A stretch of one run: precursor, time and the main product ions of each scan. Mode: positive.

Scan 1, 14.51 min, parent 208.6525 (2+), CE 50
strong (>30%): 70.0650 84.0806
medium (5-30%): 60.0553 86.0962 112.0870 129.1021 130.0865 157.1082 228.4204 242.1968

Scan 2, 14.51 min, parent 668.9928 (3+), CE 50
strong (>30%): 228.4131 647.6617 647.9928
medium (5-30%): 228.4389 235.1972 325.3293 416.7570 587.9327 720.1501

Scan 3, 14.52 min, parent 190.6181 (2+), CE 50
strong (>30%): 84.0807 110.0712 156.0766
medium (5-30%): 56.0494 86.0964
weak (<5%): 95.0605

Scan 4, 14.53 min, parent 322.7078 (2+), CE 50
strong (>30%): 84.0807
medium (5-30%): 70.0651 72.0807 86.0966 175.1195 201.1240 228.4137 516.3123
weak (<5%): 129.1021 183.1128

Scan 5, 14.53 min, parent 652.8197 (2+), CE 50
strong (>30%): 144.8577 228.3988 228.4302
medium (5-30%): 152.9758 311.7599 316.7066 422.6351 469.4075

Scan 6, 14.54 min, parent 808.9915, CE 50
strong (>30%): 100.2246 204.4309 210.0086 228.4029 228.4323 282.5772

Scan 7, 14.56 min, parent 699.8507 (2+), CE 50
strong (>30%): 228.4286
medium (5-30%): 162.0392 171.0757 228.3976 304.1614

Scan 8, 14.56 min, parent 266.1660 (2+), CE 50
strong (>30%): 70.0649 84.0807 228.4263
medium (5-30%): 69.0699 86.0965 110.0710 112.0873 129.1024 130.0855 242.1965

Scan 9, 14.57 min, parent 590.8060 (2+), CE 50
strong (>30%): 228.4180
medium (5-30%): 145.2337 152.5108 171.0770 308.9619

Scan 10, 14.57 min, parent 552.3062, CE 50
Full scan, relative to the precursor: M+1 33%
strong (>30%): 84.0808 228.4097
medium (5-30%): 86.4557 304.6030

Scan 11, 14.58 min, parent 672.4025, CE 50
strong (>30%): 109.9920 134.9989 429.1906 536.2701

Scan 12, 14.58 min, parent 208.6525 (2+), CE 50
strong (>30%): 70.0650 84.0806
medium (5-30%): 60.0554 67.0543 86.0962 112.0867 129.1019 130.0860 157.1081 242.1975

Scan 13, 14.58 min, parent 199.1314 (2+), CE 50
strong (>30%): 84.0806 110.0711 156.0766
medium (5-30%): 56.0493 86.0964 228.4291
weak (<5%): 228.3985 269.1605

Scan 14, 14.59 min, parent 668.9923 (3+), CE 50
strong (>30%): 228.4092 647.6674 647.9937
medium (5-30%): 542.4787 617.8497

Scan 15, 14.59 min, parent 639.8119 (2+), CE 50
strong (>30%): 228.4281 582.2960 639.8151
medium (5-30%): 143.0816 144.0453 158.2018 184.5080 197.2313

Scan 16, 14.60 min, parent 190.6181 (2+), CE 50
strong (>30%): 84.0806 110.0711 156.0769
medium (5-30%): 56.0494 86.0964 228.4055 228.4325
weak (<5%): 67.0546 236.5096

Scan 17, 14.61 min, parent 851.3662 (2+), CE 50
strong (>30%): 228.4176
medium (5-30%): 171.0771 190.1210 208.7024 289.9398 702.3586

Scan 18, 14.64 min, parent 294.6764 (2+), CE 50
strong (>30%): 84.0806 228.4039
medium (5-30%): 70.0650 86.0964 88.2353 129.1027 176.7649 197.1032 228.4352 468.7955

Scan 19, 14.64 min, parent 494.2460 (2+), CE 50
strong (>30%): 117.5508 129.1024 145.0606 173.0552 228.4010 228.4336 331.2071 372.7045 446.2362 744.4069

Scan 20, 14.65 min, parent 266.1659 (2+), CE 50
strong (>30%): 70.0649 84.0806
medium (5-30%): 60.0556 110.0711 112.0870 129.1022 130.0864 225.1712 228.4148 249.1349

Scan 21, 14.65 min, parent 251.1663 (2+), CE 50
strong (>30%): 70.0650 110.0712
medium (5-30%): 60.0555 82.0527 86.0964 166.0610 178.1338 223.1569 228.4034 228.4357

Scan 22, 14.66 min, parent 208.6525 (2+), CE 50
strong (>30%): 70.0650 84.0807 228.4283
medium (5-30%): 86.0963 112.0871 129.1025 130.0862 157.1081 181.0971 228.3960

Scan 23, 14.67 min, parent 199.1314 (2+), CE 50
strong (>30%): 84.0806 110.0714 228.4032 228.4362
medium (5-30%): 70.0287 71.9005 82.0649 85.0395 86.0965 156.0762

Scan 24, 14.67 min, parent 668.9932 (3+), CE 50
strong (>30%): 228.4023 228.4345 647.6573 648.0010 1019.7334

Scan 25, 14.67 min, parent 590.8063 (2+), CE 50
strong (>30%): 228.4021 228.4314 248.3341 492.2284 590.8125 835.9400
medium (5-30%): 222.1335

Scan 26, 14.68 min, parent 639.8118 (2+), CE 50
strong (>30%): 171.0769 228.4249 582.2952 639.8101
medium (5-30%): 170.3751 175.1192 203.4453 582.7950 1061.3350

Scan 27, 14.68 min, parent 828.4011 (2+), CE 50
strong (>30%): 171.0770 228.4077 388.2195 756.3676 1240.6007 1268.6049
medium (5-30%): 152.0170 214.6432

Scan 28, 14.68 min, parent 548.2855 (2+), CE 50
strong (>30%): 228.3976 228.4296
medium (5-30%): 139.6434 247.1001 271.6596 382.2798 521.9888 548.2814 689.8388 714.3685

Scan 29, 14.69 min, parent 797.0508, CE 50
strong (>30%): 228.3836 228.3936 228.4455 228.5041
medium (5-30%): 120.5914 250.7372 345.3976 447.8617

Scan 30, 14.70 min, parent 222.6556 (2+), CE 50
strong (>30%): 60.0556 70.0650 228.4010 228.4330
medium (5-30%): 50.1975 86.0962 109.2427 220.9614 377.5641

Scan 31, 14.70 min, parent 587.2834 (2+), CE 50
strong (>30%): 228.4005 228.4324
medium (5-30%): 131.5639 152.0638 199.0737 303.1780 320.9636 479.2758 963.1386 1147.5071

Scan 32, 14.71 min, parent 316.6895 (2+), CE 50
strong (>30%): 84.0807 86.0966 228.4291
medium (5-30%): 70.0651 74.0601 129.1026 130.0865 228.3972 241.1295 258.1560

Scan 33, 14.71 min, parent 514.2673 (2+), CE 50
strong (>30%): 228.4073
medium (5-30%): 143.1175 163.5794 175.4295 279.7914 303.0336 396.3039 396.8551 535.5327

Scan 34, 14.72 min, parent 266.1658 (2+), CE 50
strong (>30%): 70.0650 84.0807
medium (5-30%): 69.0699 86.0965 110.0713 112.0870 129.1017 130.0863 157.1086 225.1715

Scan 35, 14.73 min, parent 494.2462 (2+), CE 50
strong (>30%): 129.1028 145.0606 228.4066 331.2094
medium (5-30%): 173.0565 175.1187 228.4374 372.7076 446.2332 744.4089

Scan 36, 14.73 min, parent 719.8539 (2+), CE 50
strong (>30%): 171.0766 228.4061 719.8544
medium (5-30%): 170.7508 175.8544 228.4371 297.7820 316.7940 361.9491 626.2878

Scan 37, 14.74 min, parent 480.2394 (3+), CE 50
strong (>30%): 228.4174
medium (5-30%): 325.3624 465.3141 521.2385 541.2535 566.4229 634.8068 738.5308

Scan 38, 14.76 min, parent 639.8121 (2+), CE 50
strong (>30%): 169.5177 189.8906 195.3647 205.9267 228.4037 228.4328 380.9552 582.2999 639.8104

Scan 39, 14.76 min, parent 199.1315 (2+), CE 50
strong (>30%): 84.0806 228.4235
medium (5-30%): 57.9270 66.3125 69.0697 72.0806 86.0963 110.0712 114.3422 156.7864

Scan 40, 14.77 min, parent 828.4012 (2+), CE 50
strong (>30%): 171.0767 228.4098 388.2187 1240.5984
medium (5-30%): 300.1183 491.7566 623.1652 756.3819 853.4781 1241.5844

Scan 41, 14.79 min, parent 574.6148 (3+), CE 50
strong (>30%): 170.4187 228.3300 228.3893 228.4057 228.4543 256.7033 514.7537 666.1313 1156.1007

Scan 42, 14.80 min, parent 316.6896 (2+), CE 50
strong (>30%): 84.0806
medium (5-30%): 70.0650 74.0599 86.0963 112.0868 129.1018 130.0862 228.4177 241.1297 258.1567

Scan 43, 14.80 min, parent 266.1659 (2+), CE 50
strong (>30%): 70.0650 84.0806 110.0713 228.4292
medium (5-30%): 112.0869 129.1025 130.0863 228.3969 231.1248 242.1968

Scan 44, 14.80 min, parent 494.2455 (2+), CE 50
strong (>30%): 228.4177
medium (5-30%): 129.1024 153.5832 173.0546 331.2110 549.8619

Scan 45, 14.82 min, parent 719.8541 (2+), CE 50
strong (>30%): 228.4175 719.8541
medium (5-30%): 171.0767 279.1162 541.2577 604.7971 626.2903 634.8063 635.3043 984.4592

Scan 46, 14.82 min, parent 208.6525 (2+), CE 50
strong (>30%): 70.0650 84.0806
medium (5-30%): 69.0698 84.0446 86.0963 158.0921 175.1191 181.0981 228.4001 228.4324

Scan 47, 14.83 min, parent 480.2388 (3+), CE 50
strong (>30%): 171.0768 228.4022 228.4323 501.2397 578.2809 634.7950
medium (5-30%): 175.1175 379.9879 692.6901 720.6393

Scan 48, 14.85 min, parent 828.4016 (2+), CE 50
strong (>30%): 228.4171 1240.5870
medium (5-30%): 171.0769 197.7951 252.9418 388.2187 471.0461 649.4792 686.6556 842.2117

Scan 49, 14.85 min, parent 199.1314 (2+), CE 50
strong (>30%): 84.0805 86.0965 110.0712 228.4165
medium (5-30%): 59.1143 74.5163 86.1023 90.0483 172.2802 176.4243

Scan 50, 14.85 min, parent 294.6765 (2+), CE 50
strong (>30%): 84.0807 86.0965
medium (5-30%): 70.0652 115.0864 129.1023 130.0857 197.1038 214.1306 228.4088 228.4331

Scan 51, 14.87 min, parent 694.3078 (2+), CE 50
strong (>30%): 228.4175
medium (5-30%): 185.4836 200.3245 362.3218 433.2057 508.5132 569.1814 718.4845 726.1153 1369.3580

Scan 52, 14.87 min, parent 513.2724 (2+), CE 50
strong (>30%): 129.1026 228.4126
medium (5-30%): 228.4436 346.3549 980.6022

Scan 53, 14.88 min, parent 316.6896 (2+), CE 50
strong (>30%): 84.0807 228.4182
medium (5-30%): 70.0651 72.0807 74.0601 86.0965 112.0870 129.1021 130.0863 241.1297

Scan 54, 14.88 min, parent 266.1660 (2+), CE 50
strong (>30%): 84.0806 110.0709 228.4069
medium (5-30%): 67.0542 70.0653 86.0965 114.6075 129.1023 228.4393 249.1346

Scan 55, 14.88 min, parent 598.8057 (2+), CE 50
strong (>30%): 228.4180
medium (5-30%): 130.4417 332.3604 478.5629 481.4997 598.8060

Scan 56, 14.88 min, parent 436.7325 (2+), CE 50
strong (>30%): 100.7946 104.9142 129.1026 171.6820 228.4046 228.4290 331.2084 377.4134 446.2438

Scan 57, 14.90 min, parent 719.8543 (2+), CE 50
strong (>30%): 228.4176 634.7990 719.8549
medium (5-30%): 171.0762 175.1188 541.2578 541.7524 617.2808 626.2830 635.3019

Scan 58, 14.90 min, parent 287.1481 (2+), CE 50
strong (>30%): 70.0652 110.0710 120.0809 228.4037 228.4361
medium (5-30%): 74.0601 84.0809 116.0348 122.0708 185.1032

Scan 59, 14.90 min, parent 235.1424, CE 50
strong (>30%): 84.0807 85.0839
medium (5-30%): 130.1060

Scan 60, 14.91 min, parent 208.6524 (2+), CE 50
strong (>30%): 70.0650 84.0806 228.4181
medium (5-30%): 56.0492 62.1945 69.0699 84.0445 86.0962 175.1198 288.2038

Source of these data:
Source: Escherichia coli
Mass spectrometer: Thermo Orbitrap Exploris 240
Sample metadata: dose: 4x MIC; material: culture supernatant; time: 2 h; strain: clinical isolate
Project: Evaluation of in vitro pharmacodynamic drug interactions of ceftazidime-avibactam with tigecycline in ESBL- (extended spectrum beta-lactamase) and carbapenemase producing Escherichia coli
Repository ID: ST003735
